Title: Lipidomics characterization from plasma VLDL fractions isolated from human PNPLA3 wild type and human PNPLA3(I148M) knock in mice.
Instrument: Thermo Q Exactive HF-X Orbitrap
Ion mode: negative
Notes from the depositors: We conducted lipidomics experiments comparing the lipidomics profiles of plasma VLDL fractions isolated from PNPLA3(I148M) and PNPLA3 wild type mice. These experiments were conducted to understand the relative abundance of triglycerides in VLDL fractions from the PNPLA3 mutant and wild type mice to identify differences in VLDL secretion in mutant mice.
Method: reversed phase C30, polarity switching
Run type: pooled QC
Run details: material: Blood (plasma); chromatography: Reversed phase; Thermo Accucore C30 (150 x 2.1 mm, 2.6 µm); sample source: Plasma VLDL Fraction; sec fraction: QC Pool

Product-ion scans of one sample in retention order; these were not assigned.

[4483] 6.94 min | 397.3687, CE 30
strong (>30%): 59.0128 397.3686
medium (5-30%): 302.1108 177.0452 268.2504 130.1176 339.9892

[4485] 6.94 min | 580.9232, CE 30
strong (>30%): 50.0749 574.3198 158.9752 124.0881 248.2695 122.8783 352.4145

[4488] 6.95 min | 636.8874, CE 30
strong (>30%): 115.9198 61.9873 100.9324 58.0689 325.3465 177.1565 183.1396 254.7842 152.0752 51.9873

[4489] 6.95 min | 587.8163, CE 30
strong (>30%): 61.9873 182.2102 80.9568 339.7206 141.8307 397.3409 180.0797 500.2718 296.0599
medium (5-30%): 59.9147

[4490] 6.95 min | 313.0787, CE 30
strong (>30%): 91.0210 70.9206
medium (5-30%): 64.0869 187.9553 188.8672 188.0397 204.1308 236.0413 240.0313 185.1917

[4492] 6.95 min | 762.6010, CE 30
strong (>30%): 61.9872
weak (<5%): 617.6246 366.0622 280.8987 754.1041 188.7827 67.9395

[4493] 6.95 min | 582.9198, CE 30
strong (>30%): 115.9196 100.9325 158.9747 550.9542
medium (5-30%): 449.2258 83.0518 568.4197 236.2075 126.8284 443.4915

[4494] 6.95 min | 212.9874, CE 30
strong (>30%): 128.0092 168.9886
medium (5-30%): 118.9232 112.9844 180.8588 180.9072 52.0153
weak (<5%): 125.0594 124.8974 165.9051

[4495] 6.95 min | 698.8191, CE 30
strong (>30%): 115.9195 158.9744 100.9325 394.4764 279.0050 423.4512 463.8506
medium (5-30%): 263.1418 375.0336 312.9200

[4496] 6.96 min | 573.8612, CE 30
strong (>30%): 61.9874 269.7649 77.0366 360.0354 162.0167 89.9766 59.9234

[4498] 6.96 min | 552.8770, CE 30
strong (>30%): 213.9299
medium (5-30%): 455.3057 535.0180 162.0219 407.7836 443.4719 123.0145 92.9948 156.9060 96.9347

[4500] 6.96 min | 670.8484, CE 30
strong (>30%): 115.9197 100.9326 158.9748 442.0716 526.9850 186.1936 361.2130
medium (5-30%): 367.2918 450.4092

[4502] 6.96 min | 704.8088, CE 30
strong (>30%): 115.9197 100.9327 662.3107 601.3164 152.8790 158.9750 503.3607 163.0460 158.9076 138.1276

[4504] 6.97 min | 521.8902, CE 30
strong (>30%): 61.9872
medium (5-30%): 247.8482 141.9166 114.0589 405.3412 358.1405 147.9287 238.0206 85.0843 288.7332

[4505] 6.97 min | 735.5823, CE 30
strong (>30%): 708.1744 129.0046 190.9324 359.1065 535.2720 111.1215 173.0118 473.8542 81.9355 386.1778

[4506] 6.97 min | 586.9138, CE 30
strong (>30%): 210.2401 210.2529
medium (5-30%): 346.7322 391.3519 309.9034 495.3122 183.7937 412.4839 155.9857

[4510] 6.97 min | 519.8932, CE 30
strong (>30%): 211.0749 61.9872
medium (5-30%): 172.8358 462.1552 463.1372 388.9212 341.6809 251.0598 323.1679 271.3410

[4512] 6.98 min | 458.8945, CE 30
strong (>30%): 210.9390
medium (5-30%): 210.9509 108.0927 213.1359 324.0587 196.0100 103.0355

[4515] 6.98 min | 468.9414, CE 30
strong (>30%): 218.2303 324.9550 98.0287 324.9794 263.7520

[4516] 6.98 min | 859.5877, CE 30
strong (>30%): 211.1867 115.9197 158.9746 100.9326
medium (5-30%): 211.1987 91.0269 71.9446 141.1259 109.8923

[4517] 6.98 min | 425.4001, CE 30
strong (>30%): 59.0127 425.3998 212.8877 395.3894
medium (5-30%): 189.0281 103.9194 162.8984 119.9484

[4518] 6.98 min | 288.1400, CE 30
strong (>30%): 210.8725 245.0851
medium (5-30%): 254.3201 164.8380 138.0365 53.9771 193.0997 242.8003 111.0766 112.9846

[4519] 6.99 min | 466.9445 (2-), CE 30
strong (>30%): 214.5221 214.5343 423.4211 302.6000 873.8160 531.5230 547.4432 550.4853 921.6111 345.0014

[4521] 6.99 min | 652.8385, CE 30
strong (>30%): 115.9198 100.9323 158.9746
medium (5-30%): 591.2923 68.0516 144.0883 293.8331 506.3069 466.0562 94.0172

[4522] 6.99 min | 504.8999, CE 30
strong (>30%): 185.1454 187.8133 158.0541 69.0818 113.0573

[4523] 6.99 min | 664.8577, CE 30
strong (>30%): 115.9197 100.9327 158.9745
medium (5-30%): 85.9192 284.7399 285.9129 532.8795 428.9679 429.7468 190.1739

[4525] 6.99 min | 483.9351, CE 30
strong (>30%): 61.9873 162.0000 397.1641 401.0490 140.9658 422.3171 222.2489 279.9504 456.6620

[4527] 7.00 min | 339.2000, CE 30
strong (>30%): 339.1999
weak (<5%): 72.8786

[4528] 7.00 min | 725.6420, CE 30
strong (>30%): 212.7948
medium (5-30%): 708.3170 278.8167 285.8549 212.7766 66.9307 87.0347 197.1404 86.0398 108.0959

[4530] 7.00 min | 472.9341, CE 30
strong (>30%): 162.0127 465.4260 269.8824

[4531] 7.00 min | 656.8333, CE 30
strong (>30%): 115.9196 112.9847 158.9746 100.9326 345.6633 373.8667 153.1177 282.0187 168.1507 61.0110

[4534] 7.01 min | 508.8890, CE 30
strong (>30%): 210.2491 210.2627
medium (5-30%): 210.2391 61.9869 61.0013 180.0066 101.0615 241.8667

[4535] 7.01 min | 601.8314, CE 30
strong (>30%): 210.1996
medium (5-30%): 61.9873 210.2113 210.2211 96.9128 86.0980 352.2483 168.8863 225.7941 130.8843

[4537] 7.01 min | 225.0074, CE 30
strong (>30%): 225.0070
medium (5-30%): 208.9754 139.8958 82.0150 63.8973

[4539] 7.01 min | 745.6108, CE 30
strong (>30%): 699.6035 492.3110 561.8416 402.3264 319.3493 336.7249 253.0317 254.1851

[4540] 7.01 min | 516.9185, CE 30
strong (>30%): 162.0353 302.6795 103.1433 474.5370 177.1626 72.9808 289.2667 400.3418 116.0894 73.0535

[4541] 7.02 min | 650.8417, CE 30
strong (>30%): 100.9324 115.9197 158.9749
medium (5-30%): 568.6328 241.1627 593.1188 264.8427 347.9569 81.9306

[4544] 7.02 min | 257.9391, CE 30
strong (>30%): 257.9389
weak (<5%): 128.0091 180.0110 154.9915 105.9750 121.9052 53.9168 124.1423

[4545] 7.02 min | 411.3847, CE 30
strong (>30%): 411.3839 59.0127 381.3756
medium (5-30%): 165.0636 277.2838 143.0918 376.2314 370.6949 261.8233 139.8163

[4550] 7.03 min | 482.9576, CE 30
strong (>30%): 354.2820 127.1708 130.8297 454.9933

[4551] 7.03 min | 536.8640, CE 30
strong (>30%): 213.0524
medium (5-30%): 152.0382 112.9843 343.9685 210.1786 196.8179 495.8375 426.0214

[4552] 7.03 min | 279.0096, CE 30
strong (>30%): 128.0092
medium (5-30%): 232.9247 106.8641 156.0236 51.9038 145.1141 105.0222 247.0410 61.8996 130.9429

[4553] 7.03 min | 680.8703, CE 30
strong (>30%): 115.9197 100.9326 158.9753 191.2381 118.9945 265.7518 82.0005 67.0486 95.1287

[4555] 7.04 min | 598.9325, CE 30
strong (>30%): 210.2606 210.2730 302.6043
medium (5-30%): 115.9198 210.2790 100.7077 57.3282 93.3692 99.7796 76.5000

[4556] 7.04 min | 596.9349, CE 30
strong (>30%): 115.9196 100.9323 446.3115 508.0235 158.9749 51.9919 543.1879 243.8229 127.9583 362.4210

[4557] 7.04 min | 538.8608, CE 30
strong (>30%): 441.0899 184.9691 50.9852 202.9896 95.9090

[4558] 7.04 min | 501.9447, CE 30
strong (>30%): 61.9873 162.0654
medium (5-30%): 425.0693 147.9056 465.0091 448.6711 63.0834 79.1054 117.9713

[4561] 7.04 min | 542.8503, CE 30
strong (>30%): 64.0401 66.8897 87.0051 219.0037

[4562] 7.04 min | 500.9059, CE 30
strong (>30%): 71.9476 231.1539 386.6674 267.9608 70.9939 104.0810 178.9125

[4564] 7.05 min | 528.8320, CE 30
strong (>30%): 445.2288 171.0419 490.7278 319.9520 183.1243 276.2628 460.3577 113.8562

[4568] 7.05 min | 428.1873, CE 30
strong (>30%): 383.1893 99.9249 100.9325 115.9198 309.0763 196.0523 151.8623 380.9987 275.3019 250.0041

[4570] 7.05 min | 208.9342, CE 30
strong (>30%): 162.0466 53.6334 92.8143

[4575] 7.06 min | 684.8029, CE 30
strong (>30%): 115.9197 158.9748 100.9326 134.0463 96.1121 162.0338 73.0644 95.1243 127.1118

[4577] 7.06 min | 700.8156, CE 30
strong (>30%): 211.9062 115.9196 158.9748 211.8938 100.9325
medium (5-30%): 569.4945 72.0803 90.9448 130.8898 344.0252

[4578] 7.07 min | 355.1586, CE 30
strong (>30%): 355.1589 116.9276
medium (5-30%): 99.9247 115.9198 50.0440 205.0670 106.9199 144.0930

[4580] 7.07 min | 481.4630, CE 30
strong (>30%): 210.2652 59.0128
medium (5-30%): 481.4615 162.0385 121.8484 74.0977 91.0329 378.7738

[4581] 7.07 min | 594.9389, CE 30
strong (>30%): 313.1249 577.1779 100.9324 136.0482 161.0386 165.8346 158.9224 229.9739 65.0319

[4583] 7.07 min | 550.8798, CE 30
strong (>30%): 304.2920 293.0002 78.9173 399.0421 465.4955 306.2764 326.3502 134.9062

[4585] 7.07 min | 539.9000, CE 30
strong (>30%): 61.9874 130.0128 316.9134 92.9952 265.3013 50.9688

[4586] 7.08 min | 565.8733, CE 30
strong (>30%): 211.1504
medium (5-30%): 61.9873 211.1637 79.0348 219.1934 344.6670 72.8931 78.9415 274.8411 125.9290

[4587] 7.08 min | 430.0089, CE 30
strong (>30%): 128.0091 214.5304
medium (5-30%): 62.9121 287.4975 78.2436 57.7436 50.8913 74.6050 71.4404

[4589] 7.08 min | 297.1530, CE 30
strong (>30%): 297.1529
medium (5-30%): 210.9724
weak (<5%): 281.0152 144.9843 51.0756 253.8355 119.9069 101.9125 136.1000

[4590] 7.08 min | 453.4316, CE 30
strong (>30%): 59.0127 453.4301
medium (5-30%): 423.4202 162.1954 68.9554 345.1666 202.0376 50.0698 308.9032 269.1234

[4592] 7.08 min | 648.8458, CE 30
strong (>30%): 115.9197 100.9329 158.9745 122.0985 311.3700 240.9341 450.4766 185.0433

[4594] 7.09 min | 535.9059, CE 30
strong (>30%): 210.4999 61.9872
medium (5-30%): 302.5872 302.6074 155.3320 143.5702 374.3302 51.1791 82.5729 123.9236

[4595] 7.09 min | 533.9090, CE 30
strong (>30%): 61.9873
medium (5-30%): 321.1933 258.1742 434.5206 228.2114 373.6646 153.1743 267.3145 75.0187 182.0652

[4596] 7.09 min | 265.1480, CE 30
strong (>30%): 265.1480
medium (5-30%): 214.2026 96.9591 214.1904
weak (<5%): 229.8939 255.1800 60.0716

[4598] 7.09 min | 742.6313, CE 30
strong (>30%): 61.9872
medium (5-30%): 496.4924 123.0788 275.1455 722.5483 725.1079 457.7661 459.4113 162.0293 606.1376

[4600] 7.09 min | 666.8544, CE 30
strong (>30%): 115.9197 100.9327 158.9747
medium (5-30%): 526.9811 492.2651 399.4078 369.1764 145.9790 297.9703 509.5340

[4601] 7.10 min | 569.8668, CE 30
strong (>30%): 61.9873
medium (5-30%): 421.8057 493.3888 291.9946 554.0047 155.9541 528.8474 162.0474 197.2262 292.0679

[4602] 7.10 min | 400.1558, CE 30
strong (>30%): 303.2698 377.1704 110.8806 117.8474 290.8875 245.1723 364.8179 162.0361 124.1288 81.9473

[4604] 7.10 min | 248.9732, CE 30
strong (>30%): 248.9731
weak (<5%): 210.7553

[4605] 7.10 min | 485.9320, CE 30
strong (>30%): 210.3940 61.9873 302.5980
medium (5-30%): 210.4065 331.5351 210.4167 71.1925 88.5704 252.2877 68.6672

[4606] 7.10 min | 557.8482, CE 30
strong (>30%): 210.1864
medium (5-30%): 61.9872 184.8478 488.5117 440.6870 315.7356 136.0522 85.0065 274.7458

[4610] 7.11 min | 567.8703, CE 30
strong (>30%): 61.9872
medium (5-30%): 332.8949 112.9398 372.7567 216.0887 474.9046 398.3876 59.0738 397.7502 164.0329

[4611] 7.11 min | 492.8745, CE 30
strong (>30%): 214.5280 302.6022 344.0641 222.4062 87.4222 111.4404 148.5670 52.0840 84.8367
medium (5-30%): 333.7368

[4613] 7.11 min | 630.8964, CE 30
strong (>30%): 115.9197 100.9325 158.9746
medium (5-30%): 139.9419 266.1986

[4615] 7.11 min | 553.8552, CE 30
strong (>30%): 61.9872 61.9845
medium (5-30%): 243.0196 543.8497 138.1769 282.2683 215.7670 101.1015

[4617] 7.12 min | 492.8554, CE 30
strong (>30%): 326.9975 169.0123 58.0690 127.9003 211.1663 229.1729 76.9702 162.1234

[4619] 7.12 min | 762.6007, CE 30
strong (>30%): 61.9872
weak (<5%): 699.0066 742.3493 484.1020 675.3062 602.3042 182.0388 574.7612 182.0766 328.9228

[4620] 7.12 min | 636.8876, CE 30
strong (>30%): 115.9199 100.9327 547.7577 293.1511 72.9889 90.0517 85.9089 108.0018

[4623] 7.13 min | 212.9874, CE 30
strong (>30%): 128.0092 168.9887
medium (5-30%): 112.9845 118.9234 166.9928 162.0470 180.9062
weak (<5%): 152.9144 126.0179 182.7865

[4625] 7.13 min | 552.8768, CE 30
strong (>30%): 213.9327
medium (5-30%): 223.0289 343.8795 425.7955 142.0830 475.1140 78.9100 285.0320 90.0188

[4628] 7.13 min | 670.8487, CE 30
strong (>30%): 115.9197 158.9748 100.9325 366.2241 437.1835 257.8221 434.4666 388.9943 189.9826
medium (5-30%): 212.9939

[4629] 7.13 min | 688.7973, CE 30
strong (>30%): 115.9197 100.9326 162.0503 158.9750 498.8662 304.8667 118.1135 121.8313 638.2583 116.1511

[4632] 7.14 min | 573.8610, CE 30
strong (>30%): 61.9873 162.0500 413.4784 562.8730 160.8359 261.2976 325.0065 382.9390 395.8220

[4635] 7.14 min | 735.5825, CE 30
strong (>30%): 210.2504
medium (5-30%): 210.2615 210.2328 420.7006 61.9871 410.7110 483.8206 587.5142 57.0559 287.7694

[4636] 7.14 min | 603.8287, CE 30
strong (>30%): 61.9873 580.0712 340.2430 414.0630 162.0468 360.3119 59.0418 126.8559

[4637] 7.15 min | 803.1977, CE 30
strong (>30%): 223.0282 165.0402 701.0963 259.7660 397.0555 303.2841 559.5331 171.0102 91.0206 191.8923

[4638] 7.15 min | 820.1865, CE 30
strong (>30%): 61.9872 162.0417 600.8814
medium (5-30%): 624.7318 795.6797 536.1519 233.9720 100.9695

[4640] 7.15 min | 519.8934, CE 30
strong (>30%): 211.0700 61.9873
medium (5-30%): 211.0892 282.0692 211.0589 364.4461 410.3655 186.8418 65.0078 225.0222

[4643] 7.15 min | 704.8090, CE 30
strong (>30%): 115.9199 158.9745 100.9326 256.8895 681.6591 192.9220 222.8927 145.8886 58.0007 215.7501

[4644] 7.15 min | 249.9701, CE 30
strong (>30%): 160.9900 207.9364 87.9243 54.0763 162.8500 72.8959 94.0379 75.0773

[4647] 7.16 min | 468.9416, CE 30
strong (>30%): 211.1924
medium (5-30%): 211.1799 380.9900 319.8037 318.1789 338.2667 454.4016 280.2070 394.8350 131.8486

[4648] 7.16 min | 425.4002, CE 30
strong (>30%): 59.0128 212.8884 425.3993 212.8756
medium (5-30%): 225.7411 337.0735 336.9798 259.2303

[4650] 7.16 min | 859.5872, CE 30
strong (>30%): 115.9196 100.9326 158.9748
medium (5-30%): 518.6738 355.9843 698.8940 250.8101 410.0080 148.9917

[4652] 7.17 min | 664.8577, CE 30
strong (>30%): 115.9198 100.9325 158.9749 157.1682
medium (5-30%): 380.9712 283.0741 487.0537 247.2120 211.0496 62.9022

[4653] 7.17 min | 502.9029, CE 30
strong (>30%): 302.6064 302.5855 97.3466 207.3615
medium (5-30%): 51.7599 110.1805 371.5493 349.4177 125.6367 219.3322

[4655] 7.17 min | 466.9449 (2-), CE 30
strong (>30%): 210.5814 210.5688 302.5907
medium (5-30%): 423.4184 210.5882 736.1726 803.0350 882.0608 319.5919 213.3329

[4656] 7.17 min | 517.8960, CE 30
strong (>30%): 61.9872 243.9120 458.4936 251.8470 162.0336 139.1099 73.0235
